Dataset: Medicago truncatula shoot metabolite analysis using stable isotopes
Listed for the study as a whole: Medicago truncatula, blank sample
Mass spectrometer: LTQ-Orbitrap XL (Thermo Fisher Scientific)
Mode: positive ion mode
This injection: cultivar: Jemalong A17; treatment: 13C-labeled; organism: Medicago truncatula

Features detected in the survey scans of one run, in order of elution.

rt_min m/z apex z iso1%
21.40 700.342 1.3e5 - -
21.40 698.335 1.3e5 - -
21.46 514.219 3.6e5 - -
21.46 515.223 2.2e5 - -
21.46 535.290 1.5e5 - -
21.46 516.226 1.5e5 - -
21.46 536.293 1.4e5 - -
21.46 534.286 1.4e5 - -
21.46 537.297 1.2e5 - -
21.50 550.250 3.0e5 1 40
21.50 462.192 1.4e5 - -
21.50 461.188 1.3e5 - -
21.54 313.196 6.0e5 1 9
21.54 312.192 5.5e5 - -
21.54 356.247 5.3e5 - -
21.54 195.088 5.2e5 - -
21.54 311.189 3.0e5 - -
21.54 335.178 2.5e5 - -
21.54 334.174 2.3e5 - -
21.54 355.244 2.1e5 - -
21.54 330.222 1.8e5 - -
21.54 329.219 1.5e5 - -
21.54 460.185 1.2e5 - -
21.57 290.197 1.2e5 1 15
21.61 196.064 5.1e5 - -
21.61 490.260 3.6e5 - -
21.61 195.061 3.4e5 - -
21.61 252.127 2.6e5 - -
21.61 493.270 2.0e5 1 48
21.61 508.290 1.8e5 - -
21.61 194.057 1.7e5 - -
21.61 251.123 1.6e5 - -
21.65 491.263 3.7e5 - -
21.65 492.267 3.1e5 - -
21.65 489.256 2.6e5 - -
21.65 488.253 2.0e5 - -
21.65 487.250 1.6e5 - -
21.65 385.164 1.3e5 - -
21.68 417.255 1.6e5 - -
21.68 418.259 1.5e5 - -
